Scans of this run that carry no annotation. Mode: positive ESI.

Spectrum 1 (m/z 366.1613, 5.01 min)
[83.087 [12]; 127.035 [10]; 163.108 [11]; 175.076 [12]; 191.020 [10]; 201.042 [10]; 213.041 [11]; 219.016 [10]; 221.149 [11]; 228.050 [10]; 263.116 [11]; 277.222 [25]; 278.222 [20]; 305.163 [10]; 311.065 [10]; 324.132 [12]; 337.135 [10]; 349.248 [15]; 356.139 [10]; 357.155 [100]; 357.659 [26]; 358.156 [17]]

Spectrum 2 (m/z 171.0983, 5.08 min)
[110.006 [10]; 141.054 [12]; 147.019 [7]; 150.060 [12]; 155.102 [10]; 171.100 [100]]

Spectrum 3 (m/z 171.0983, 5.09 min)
[109.097 [10]; 132.001 [10]; 138.978 [12]; 148.037 [9]; 150.014 [12]; 171.098 [100]]

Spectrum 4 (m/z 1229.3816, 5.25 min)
[330.906 [2]; 394.969 [1]; 395.068 [25]; 396.084 [5]; 397.095 [2]; 403.127 [2]; 407.337 [2]; 410.093 [6]; 411.111 [2]; 425.051 [2]; 425.119 [100]; 426.124 [20]; 427.124 [4]; 431.121 [2]; 443.130 [3]; 466.159 [2]; 476.081 [2]; 527.028 [1]; 771.031 [2]; 827.250 [20]; 828.251 [12]; 903.308 [2]]

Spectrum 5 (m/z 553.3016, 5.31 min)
[85.008 [5]; 149.051 [4]; 259.078 [4]; 267.913 [4]; 270.978 [5]; 291.126 [5]; 302.937 [6]; 312.876 [5]; 335.195 [5]; 375.066 [5]; 391.247 [5]; 397.021 [8]; 401.145 [4]; 444.923 [5]; 462.036 [5]; 463.941 [9]; 490.140 [4]; 495.027 [5]; 501.070 [7]; 518.122 [8]; 525.038 [7]; 553.300 [100]]

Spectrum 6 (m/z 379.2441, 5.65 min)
[139.004 [2]; 145.050 [2]; 149.054 [2]; 174.129 [2]; 206.903 [2]; 214.006 [2]; 243.033 [2]; 260.932 [2]; 273.982 [2]; 276.165 [3]; 291.967 [3]; 299.099 [3]; 299.122 [2]; 313.020 [2]; 328.094 [3]; 342.960 [2]; 359.117 [9]; 363.231 [2]; 367.086 [2]; 377.235 [4]; 377.675 [2]; 379.245 [100]]

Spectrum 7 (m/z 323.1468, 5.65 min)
[81.066 [64]; 131.943 [82]; 141.019 [74]; 146.102 [41]; 165.108 [72]; 193.146 [72]; 210.965 [49]; 321.271 [100]]

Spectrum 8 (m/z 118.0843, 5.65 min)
[89.932 [9]; 99.926 [8]; 112.034 [14]; 118.084 [100]]

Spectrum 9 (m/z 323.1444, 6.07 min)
[145.965 [5]; 193.991 [10]; 208.989 [11]; 210.076 [8]; 220.897 [6]; 245.189 [5]; 308.084 [8]; 321.234 [9]; 323.146 [100]]

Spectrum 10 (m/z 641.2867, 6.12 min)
[117.078 [5]; 119.083 [37]; 124.990 [13]; 140.984 [5]; 143.001 [6]; 144.024 [15]; 153.029 [11]; 156.979 [5]; 166.037 [8]; 175.045 [22]; 203.022 [8]; 211.051 [5]; 227.084 [5]; 233.072 [51]; 300.113 [42]; 367.147 [55]; 434.183 [100]; 434.684 [49]; 435.189 [25]; 435.689 [15]; 471.173 [13]; 472.175 [7]]

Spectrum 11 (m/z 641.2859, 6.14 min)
[119.084 [35]; 166.040 [24]; 175.044 [18]; 185.009 [9]; 203.023 [11]; 211.058 [11]; 221.034 [6]; 233.071 [33]; 242.079 [23]; 248.094 [6]; 257.022 [6]; 263.057 [7]; 300.112 [47]; 367.149 [55]; 391.109 [8]; 434.186 [100]; 434.685 [85]; 435.187 [37]; 435.688 [12]; 436.668 [9]; 471.190 [7]; 525.174 [6]]

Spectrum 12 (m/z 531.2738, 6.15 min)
[83.048 [4]; 118.089 [5]; 119.085 [100]; 120.088 [15]; 129.053 [3]; 133.064 [9]; 135.081 [7]; 147.080 [2]; 151.081 [4]; 202.087 [3]; 235.149 [7]; 235.175 [2]; 252.034 [3]; 259.957 [2]; 263.127 [14]; 264.131 [2]; 307.118 [3]; 308.125 [3]; 397.205 [3]; 398.205 [3]; 411.177 [5]; 531.270 [24]]

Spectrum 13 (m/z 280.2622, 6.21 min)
[79.054 [7]; 91.052 [5]; 94.065 [7]; 95.083 [3]; 100.070 [4]; 159.006 [7]; 178.055 [6]; 184.142 [4]; 194.983 [8]; 250.256 [7]; 251.078 [4]; 251.158 [5]; 262.261 [3]; 263.241 [4]; 280.261 [100]]

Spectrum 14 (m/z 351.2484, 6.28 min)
[91.050 [12]; 106.046 [11]; 117.929 [11]; 119.084 [12]; 133.063 [10]; 135.115 [12]; 147.112 [13]; 148.121 [11]; 175.044 [15]; 177.048 [11]; 194.904 [12]; 202.112 [11]; 213.157 [10]; 259.206 [53]; 260.210 [19]; 295.118 [11]; 296.198 [10]; 304.899 [14]; 311.080 [11]; 320.892 [11]; 337.960 [13]; 351.251 [100]]

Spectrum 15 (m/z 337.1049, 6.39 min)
[81.070 [6]; 98.987 [4]; 111.080 [4]; 125.093 [5]; 135.081 [6]; 148.121 [4]; 163.963 [4]; 175.146 [4]; 202.110 [5]; 241.160 [7]; 252.983 [4]; 253.216 [9]; 256.045 [5]; 261.221 [5]; 269.130 [4]; 277.136 [20]; 285.060 [5]; 313.996 [4]; 334.406 [4]; 335.233 [10]; 335.258 [6]; 337.104 [100]]

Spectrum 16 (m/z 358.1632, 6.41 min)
[107.087 [60]; 130.998 [62]; 140.023 [55]; 156.032 [53]; 168.037 [53]; 177.053 [51]; 187.114 [40]; 188.051 [53]; 189.005 [64]; 195.017 [53]; 207.088 [43]; 218.916 [34]; 233.031 [36]; 251.051 [68]; 258.084 [66]; 281.151 [64]; 293.209 [38]; 299.162 [100]; 311.081 [62]; 317.172 [66]; 322.171 [38]; 356.140 [74]]

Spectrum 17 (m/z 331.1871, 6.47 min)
[82.068 [76]; 133.968 [100]; 149.055 [34]; 188.948 [55]; 285.849 [32]; 286.044 [55]; 329.213 [32]]

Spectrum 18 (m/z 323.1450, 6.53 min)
[107.072 [8]; 134.011 [10]; 144.961 [11]; 153.970 [8]; 168.972 [8]; 169.012 [8]; 176.109 [8]; 187.108 [10]; 194.836 [13]; 205.939 [13]; 216.064 [12]; 233.139 [16]; 235.135 [9]; 240.899 [13]; 243.980 [11]; 270.085 [13]; 273.155 [8]; 277.957 [9]; 286.069 [10]; 297.091 [12]; 298.064 [9]; 323.145 [100]]

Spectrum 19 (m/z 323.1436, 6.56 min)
[109.101 [10]; 125.067 [13]; 133.099 [11]; 136.910 [12]; 148.118 [11]; 151.986 [10]; 178.052 [15]; 185.122 [10]; 187.146 [13]; 192.925 [11]; 200.030 [10]; 215.016 [10]; 233.019 [13]; 237.043 [20]; 257.033 [13]; 270.927 [13]; 295.282 [10]; 300.080 [12]; 305.077 [10]; 309.073 [12]; 313.127 [11]; 323.142 [100]]

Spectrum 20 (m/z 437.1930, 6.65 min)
[83.023 [7]; 133.061 [11]; 143.997 [5]; 165.072 [7]; 192.055 [7]; 222.004 [5]; 263.031 [3]; 289.106 [4]; 299.046 [4]; 303.125 [7]; 330.917 [5]; 337.072 [5]; 359.045 [7]; 363.217 [5]; 367.883 [6]; 377.192 [4]; 390.193 [7]; 391.114 [4]; 403.090 [6]; 435.019 [5]; 435.228 [6]; 437.193 [100]]

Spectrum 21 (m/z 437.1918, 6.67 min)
[137.005 [5]; 158.971 [10]; 163.041 [6]; 175.086 [8]; 206.992 [6]; 220.144 [8]; 241.064 [6]; 267.010 [6]; 277.052 [5]; 301.175 [5]; 318.379 [6]; 327.086 [8]; 332.159 [5]; 341.710 [6]; 350.153 [7]; 356.841 [5]; 371.957 [5]; 390.004 [6]; 393.285 [5]; 403.127 [6]; 435.183 [6]; 437.193 [100]]

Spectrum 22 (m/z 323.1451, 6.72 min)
[117.990 [9]; 135.086 [12]; 145.029 [8]; 165.014 [7]; 176.017 [8]; 181.080 [6]; 198.980 [6]; 202.106 [8]; 214.938 [6]; 239.027 [10]; 240.900 [12]; 251.080 [6]; 259.164 [10]; 262.928 [6]; 277.100 [9]; 291.889 [8]; 300.123 [8]; 302.176 [18]; 305.838 [8]; 311.082 [7]; 317.965 [8]; 323.146 [100]]

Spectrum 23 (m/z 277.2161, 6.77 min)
[81.072 [45]; 93.068 [73]; 96.085 [47]; 107.082 [66]; 109.102 [50]; 121.098 [84]; 135.117 [100]; 147.059 [56]; 148.974 [58]; 149.132 [58]; 165.054 [44]; 169.053 [56]; 171.098 [50]; 190.122 [48]; 207.994 [50]; 221.110 [53]; 235.157 [69]; 243.034 [52]; 244.156 [66]; 269.054 [72]; 273.167 [50]; 274.935 [62]]

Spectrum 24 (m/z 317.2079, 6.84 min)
[123.117 [6]; 142.995 [5]; 180.926 [8]; 186.050 [7]; 188.021 [5]; 213.123 [7]; 213.989 [8]; 241.092 [4]; 255.949 [4]; 265.908 [8]; 299.188 [12]; 300.199 [9]; 315.169 [6]; 317.207 [100]]

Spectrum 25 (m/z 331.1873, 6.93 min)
[125.123 [8]; 141.126 [8]; 147.116 [9]; 149.058 [10]; 187.975 [9]; 203.106 [12]; 216.949 [8]; 220.137 [9]; 224.040 [8]; 239.238 [25]; 260.931 [9]; 265.130 [11]; 275.157 [11]; 277.129 [10]; 298.049 [10]; 299.896 [9]; 302.109 [12]; 313.179 [30]; 314.178 [12]; 325.198 [9]; 329.139 [10]; 331.183 [100]]

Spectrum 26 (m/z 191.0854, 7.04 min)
[121.961 [7]; 151.976 [5]; 152.013 [13]; 167.943 [7]; 168.023 [4]; 185.961 [5]; 189.071 [19]; 191.086 [100]]

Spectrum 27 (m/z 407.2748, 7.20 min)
[156.030 [14]; 190.961 [7]; 219.048 [6]; 276.144 [11]; 298.143 [14]; 329.767 [5]; 336.880 [11]; 356.699 [13]; 407.276 [100]]

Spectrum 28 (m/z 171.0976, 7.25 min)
[88.950 [5]; 110.974 [10]; 116.967 [9]; 168.982 [9]; 171.098 [100]]

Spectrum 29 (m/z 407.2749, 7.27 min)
[133.057 [7]; 136.012 [6]; 163.037 [8]; 174.008 [13]; 198.131 [7]; 203.991 [6]; 223.063 [6]; 288.947 [7]; 304.077 [6]; 305.077 [8]; 310.962 [6]; 311.260 [13]; 339.944 [5]; 351.160 [6]; 353.169 [6]; 356.155 [8]; 359.117 [6]; 367.916 [7]; 379.198 [6]; 391.754 [11]; 395.960 [6]; 407.277 [100]]

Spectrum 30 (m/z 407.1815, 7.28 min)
[99.111 [6]; 109.094 [7]; 126.094 [4]; 169.015 [9]; 175.005 [4]; 248.112 [6]; 289.106 [6]; 333.149 [6]; 345.147 [8]; 407.181 [100]]

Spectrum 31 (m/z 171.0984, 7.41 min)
[90.902 [10]; 130.965 [7]; 148.955 [8]; 152.034 [10]; 153.094 [5]; 171.097 [100]]

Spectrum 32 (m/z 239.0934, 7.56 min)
[105.033 [10]; 107.046 [7]; 121.100 [8]; 146.952 [6]; 156.038 [9]; 161.019 [8]; 165.081 [5]; 167.052 [6]; 173.010 [7]; 175.095 [11]; 189.167 [8]; 191.940 [15]; 196.992 [7]; 210.974 [11]; 212.151 [12]; 219.059 [6]; 219.176 [10]; 223.115 [6]; 225.055 [9]; 229.158 [7]; 231.134 [9]; 239.093 [100]]

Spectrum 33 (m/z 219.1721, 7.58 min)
[105.019 [8]; 111.964 [7]; 115.999 [11]; 117.067 [10]; 132.071 [11]; 141.089 [9]; 153.096 [11]; 163.110 [18]; 172.099 [13]; 175.064 [13]; 195.017 [8]; 216.039 [5]; 219.176 [100]]

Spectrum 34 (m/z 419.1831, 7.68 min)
[120.082 [8]; 139.999 [5]; 285.100 [8]; 321.150 [6]; 419.180 [100]]

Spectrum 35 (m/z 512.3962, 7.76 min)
[123.115 [22]; 124.118 [9]; 153.124 [12]; 165.047 [9]; 255.232 [89]; 256.226 [10]; 264.065 [7]; 280.166 [11]; 282.894 [9]; 287.891 [7]; 291.813 [30]; 312.245 [7]; 312.290 [62]; 313.295 [15]; 313.323 [9]; 338.307 [15]; 339.283 [9]; 340.291 [10]; 396.069 [14]; 401.483 [13]; 416.660 [8]; 512.398 [100]]

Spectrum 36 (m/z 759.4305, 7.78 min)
[86.095 [13]; 91.037 [16]; 115.040 [11]; 123.081 [13]; 129.061 [12]; 171.120 [11]; 175.097 [15]; 181.006 [15]; 255.113 [11]; 259.205 [10]; 315.228 [11]; 341.120 [9]; 369.184 [11]; 378.939 [12]; 419.179 [22]; 451.811 [13]; 465.211 [25]; 481.200 [12]; 535.291 [21]; 579.303 [15]; 741.330 [10]; 759.425 [100]]

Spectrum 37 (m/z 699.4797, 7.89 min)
[172.869 [7]; 301.123 [5]; 312.290 [4]; 327.005 [4]; 348.152 [6]; 359.218 [8]; 361.236 [100]; 362.230 [15]; 362.694 [4]; 363.351 [6]; 390.284 [5]; 398.143 [4]; 447.164 [3]; 489.030 [3]; 513.746 [6]; 525.230 [13]; 590.015 [8]; 593.098 [4]; 613.254 [5]; 625.133 [9]; 627.375 [6]; 639.006 [7]]

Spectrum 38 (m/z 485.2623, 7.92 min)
[148.994 [18]; 163.053 [5]; 169.113 [6]; 185.049 [8]; 227.117 [6]; 249.127 [8]; 272.101 [6]; 293.881 [5]; 304.917 [9]; 337.268 [21]; 338.281 [9]; 339.287 [11]; 359.250 [8]; 360.260 [7]; 422.897 [6]; 426.779 [6]; 435.175 [9]; 442.128 [6]; 444.992 [7]; 475.209 [6]; 483.259 [8]; 485.256 [100]]

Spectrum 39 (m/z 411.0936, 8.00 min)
[119.084 [5]; 137.135 [8]; 164.958 [5]; 171.098 [7]; 184.042 [6]; 203.992 [6]; 211.121 [4]; 216.850 [5]; 233.011 [6]; 233.060 [6]; 247.191 [6]; 296.084 [4]; 297.078 [5]; 317.195 [7]; 337.285 [7]; 338.123 [6]; 340.020 [5]; 383.873 [4]; 384.093 [7]; 388.694 [5]; 391.166 [5]; 411.089 [100]]

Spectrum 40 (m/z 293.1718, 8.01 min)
[95.086 [10]; 109.095 [15]; 123.080 [10]; 133.063 [9]; 151.150 [14]; 155.030 [67]; 156.034 [21]; 196.070 [9]; 216.024 [9]; 221.989 [9]; 228.977 [13]; 241.878 [14]; 261.221 [16]; 262.154 [12]; 265.247 [10]; 267.243 [11]; 272.138 [17]; 281.045 [15]; 285.055 [10]; 289.138 [9]; 290.199 [13]; 293.168 [100]]

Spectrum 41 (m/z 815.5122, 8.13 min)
[164.035 [8]; 169.082 [7]; 287.144 [6]; 292.223 [6]; 294.949 [7]; 338.950 [7]; 348.173 [7]; 379.072 [9]; 407.035 [10]; 463.246 [8]; 513.800 [8]; 581.773 [10]; 639.427 [6]; 678.948 [8]; 691.381 [6]; 699.189 [9]; 729.349 [6]; 729.830 [6]; 765.370 [7]; 797.221 [9]; 811.584 [9]; 815.511 [100]]

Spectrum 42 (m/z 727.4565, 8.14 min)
[89.058 [3]; 157.021 [3]; 172.071 [3]; 215.085 [5]; 227.123 [4]; 265.014 [3]; 274.822 [3]; 283.046 [4]; 320.727 [4]; 372.010 [3]; 456.137 [3]; 479.249 [4]; 580.363 [3]; 583.860 [3]; 623.931 [4]; 641.340 [4]; 683.427 [5]; 712.378 [4]; 723.493 [3]; 724.501 [6]; 724.536 [3]; 727.461 [100]]

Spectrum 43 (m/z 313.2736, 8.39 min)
[84.044 [10]; 95.084 [11]; 105.031 [10]; 109.091 [10]; 155.177 [11]; 164.963 [9]; 182.958 [11]; 184.913 [13]; 193.158 [10]; 200.021 [12]; 205.014 [9]; 211.061 [10]; 214.893 [10]; 219.925 [13]; 253.209 [9]; 257.249 [13]; 258.249 [13]; 259.019 [10]; 262.093 [12]; 286.827 [9]; 301.066 [10]; 313.276 [100]]

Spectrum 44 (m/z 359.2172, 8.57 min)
[130.123 [2]; 151.110 [2]; 155.006 [2]; 183.041 [13]; 185.031 [2]; 186.998 [2]; 212.007 [2]; 243.271 [3]; 250.095 [2]; 255.091 [3]; 274.890 [2]; 278.082 [2]; 278.151 [3]; 284.093 [2]; 293.983 [2]; 295.111 [2]; 326.893 [2]; 338.715 [3]; 355.284 [2]; 355.335 [2]; 357.175 [2]; 359.217 [100]]

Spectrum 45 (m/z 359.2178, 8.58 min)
[136.008 [4]; 164.953 [4]; 167.055 [3]; 174.120 [3]; 178.967 [3]; 183.037 [21]; 203.057 [3]; 212.962 [4]; 214.101 [4]; 223.995 [4]; 225.149 [4]; 226.878 [3]; 251.195 [3]; 254.093 [3]; 293.122 [4]; 305.106 [4]; 309.088 [6]; 313.274 [10]; 327.858 [3]; 337.273 [3]; 346.105 [4]; 359.221 [100]]

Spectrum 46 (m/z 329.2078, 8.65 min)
[77.001 [5]; 95.098 [7]; 105.032 [5]; 113.072 [5]; 133.980 [5]; 155.013 [12]; 160.972 [4]; 160.993 [7]; 183.035 [10]; 190.014 [6]; 197.108 [6]; 241.044 [5]; 248.877 [6]; 257.195 [6]; 266.107 [5]; 270.957 [5]; 273.119 [5]; 279.093 [7]; 293.181 [6]; 310.312 [6]; 325.915 [5]; 329.207 [100]]

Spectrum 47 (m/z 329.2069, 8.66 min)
[93.064 [3]; 107.047 [3]; 109.065 [3]; 169.948 [3]; 183.039 [10]; 195.100 [4]; 203.102 [4]; 216.854 [3]; 224.117 [3]; 241.040 [3]; 254.914 [3]; 255.225 [3]; 279.088 [3]; 280.959 [3]; 288.051 [4]; 301.089 [3]; 305.249 [4]; 307.210 [5]; 307.921 [3]; 310.289 [3]; 315.119 [4]; 329.209 [100]]

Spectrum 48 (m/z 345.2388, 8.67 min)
[98.976 [12]; 162.059 [10]; 218.850 [12]; 223.150 [13]; 305.244 [7]; 345.240 [100]]

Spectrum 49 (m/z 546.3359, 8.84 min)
[170.162 [5]; 201.172 [7]; 253.177 [6]; 263.048 [48]; 264.053 [8]; 264.098 [6]; 301.138 [5]; 319.109 [23]; 320.110 [12]; 320.368 [6]; 375.172 [100]; 376.174 [24]; 408.729 [5]; 421.233 [9]; 428.004 [8]; 431.233 [39]; 432.242 [25]; 434.804 [6]; 487.297 [82]; 488.125 [6]; 488.303 [39]; 509.278 [38]]

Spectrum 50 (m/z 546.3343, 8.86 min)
[203.131 [5]; 263.044 [23]; 264.045 [12]; 294.928 [5]; 319.110 [35]; 321.118 [5]; 337.112 [6]; 375.172 [100]; 376.179 [15]; 377.180 [8]; 408.228 [7]; 431.237 [31]; 432.211 [13]; 440.330 [6]; 487.258 [9]; 487.297 [67]; 488.294 [28]; 489.299 [5]; 506.291 [5]; 506.318 [5]; 509.277 [21]; 510.300 [7]]

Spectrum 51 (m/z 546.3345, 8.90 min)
[149.072 [8]; 160.122 [8]; 182.970 [5]; 183.083 [13]; 200.931 [6]; 221.150 [6]; 243.075 [10]; 263.047 [35]; 319.106 [43]; 351.255 [8]; 360.128 [6]; 375.170 [100]; 376.174 [20]; 377.177 [6]; 392.657 [9]; 428.722 [6]; 431.233 [30]; 433.234 [8]; 464.091 [9]; 487.295 [60]; 488.300 [21]; 509.273 [14]]

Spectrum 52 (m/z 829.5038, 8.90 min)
[95.079 [16]; 105.043 [9]; 247.080 [9]; 325.156 [8]; 334.248 [13]; 337.105 [9]; 375.154 [7]; 392.970 [8]; 449.786 [8]; 487.290 [12]; 505.151 [8]; 524.846 [8]; 525.204 [8]; 529.292 [8]; 531.270 [8]; 534.764 [8]; 537.282 [10]; 610.441 [8]; 625.304 [8]; 827.483 [8]; 827.609 [12]; 829.504 [100]]

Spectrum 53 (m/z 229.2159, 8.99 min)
[89.059 [21]; 95.069 [10]; 111.080 [9]; 119.084 [11]; 121.087 [8]; 139.008 [13]; 139.149 [13]; 147.992 [11]; 151.058 [12]; 160.069 [7]; 168.915 [8]; 173.960 [11]; 175.040 [10]; 175.107 [9]; 180.045 [11]; 189.976 [9]; 194.162 [9]; 206.890 [6]; 208.050 [11]; 223.099 [10]; 223.124 [11]; 229.218 [100]]

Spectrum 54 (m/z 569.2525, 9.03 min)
[231.027 [3]; 267.098 [7]; 284.311 [6]; 288.956 [3]; 322.215 [2]; 325.085 [4]; 419.180 [3]; 435.177 [3]; 447.000 [2]; 495.364 [3]; 509.281 [16]; 510.275 [3]; 521.208 [5]; 531.190 [2]; 531.260 [12]; 532.272 [3]; 549.272 [3]; 552.389 [2]; 566.403 [4]; 567.287 [4]; 567.339 [3]; 569.250 [100]]

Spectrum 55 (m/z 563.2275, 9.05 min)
[284.952 [8]; 335.254 [6]; 375.164 [6]; 389.175 [8]; 403.191 [7]; 406.201 [6]; 417.210 [8]; 419.185 [8]; 431.181 [6]; 439.209 [6]; 447.171 [9]; 459.185 [8]; 473.182 [6]; 475.183 [17]; 490.192 [6]; 491.212 [16]; 517.216 [25]; 518.232 [6]; 519.240 [7]; 535.236 [36]; 536.237 [7]; 563.226 [100]]

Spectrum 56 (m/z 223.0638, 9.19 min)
[86.088 [26]; 135.032 [32]; 149.124 [35]; 153.965 [34]; 156.970 [27]; 168.107 [21]; 179.121 [29]; 179.961 [27]; 191.000 [31]; 191.019 [31]; 193.023 [24]; 195.967 [27]; 198.126 [22]; 199.987 [19]; 200.979 [27]; 207.031 [31]; 209.017 [15]; 210.908 [13]; 218.091 [30]; 223.063 [100]]

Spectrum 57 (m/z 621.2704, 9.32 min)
[404.199 [2]; 405.203 [2]; 418.173 [3]; 431.188 [2]; 433.200 [6]; 446.216 [2]; 447.221 [4]; 448.217 [3]; 459.212 [3]; 461.195 [4]; 474.207 [2]; 475.219 [3]; 504.221 [2]; 519.236 [4]; 520.244 [3]; 521.253 [6]; 547.233 [11]; 548.229 [2]; 549.252 [6]; 593.271 [5]; 619.247 [5]; 621.271 [100]]

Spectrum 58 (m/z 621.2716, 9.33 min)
[390.180 [6]; 403.193 [7]; 419.223 [7]; 433.205 [11]; 445.202 [6]; 446.202 [7]; 447.230 [8]; 448.224 [13]; 461.196 [14]; 474.209 [8]; 475.218 [10]; 501.224 [6]; 519.242 [14]; 521.257 [6]; 522.256 [8]; 545.216 [6]; 547.233 [22]; 548.225 [6]; 593.276 [19]; 594.278 [6]; 619.255 [18]; 621.272 [100]]

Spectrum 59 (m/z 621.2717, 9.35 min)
[124.956 [4]; 289.944 [5]; 405.209 [6]; 420.194 [5]; 431.217 [4]; 446.206 [6]; 448.220 [6]; 458.219 [5]; 461.208 [10]; 473.199 [6]; 474.207 [13]; 475.208 [5]; 492.227 [7]; 519.237 [9]; 521.259 [6]; 547.237 [20]; 548.244 [6]; 549.245 [10]; 550.255 [6]; 567.220 [4]; 619.261 [36]; 621.271 [100]]

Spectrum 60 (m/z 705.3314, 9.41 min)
[162.139 [8]; 223.090 [7]; 352.888 [8]; 376.145 [9]; 392.187 [7]; 418.171 [9]; 430.196 [8]; 439.674 [9]; 447.220 [15]; 469.217 [11]; 475.216 [12]; 518.261 [8]; 519.238 [8]; 535.224 [10]; 549.259 [10]; 550.250 [17]; 567.061 [13]; 594.222 [13]; 607.233 [8]; 608.263 [100]; 608.338 [15]; 609.276 [27]]

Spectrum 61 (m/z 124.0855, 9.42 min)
[123.091 [16]; 123.963 [8]; 124.037 [6]; 124.085 [100]]

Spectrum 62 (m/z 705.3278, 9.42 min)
[148.119 [13]; 211.075 [12]; 242.045 [12]; 247.124 [13]; 261.093 [14]; 302.128 [11]; 315.139 [11]; 319.875 [14]; 333.769 [12]; 372.908 [12]; 404.160 [13]; 418.204 [16]; 433.204 [16]; 465.215 [11]; 535.235 [13]; 547.185 [17]; 548.012 [11]; 559.392 [17]; 607.065 [14]; 608.262 [100]; 609.260 [37]; 703.471 [12]]

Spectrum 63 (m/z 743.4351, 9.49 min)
[101.069 [15]; 121.100 [9]; 130.075 [13]; 134.060 [9]; 199.986 [9]; 215.988 [9]; 281.100 [9]; 307.175 [11]; 361.244 [11]; 409.679 [9]; 411.993 [12]; 422.231 [14]; 425.907 [9]; 433.259 [9]; 465.213 [11]; 475.274 [9]; 535.762 [10]; 545.175 [11]; 553.124 [9]; 615.282 [9]; 699.010 [9]; 743.431 [100]]

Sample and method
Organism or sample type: Citrus sinensis
MS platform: maXis 4G
Study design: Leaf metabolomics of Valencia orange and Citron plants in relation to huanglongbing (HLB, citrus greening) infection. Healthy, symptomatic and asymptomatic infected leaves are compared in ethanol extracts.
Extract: ethanol
Strain: Valencia orange
Material: leaf
Data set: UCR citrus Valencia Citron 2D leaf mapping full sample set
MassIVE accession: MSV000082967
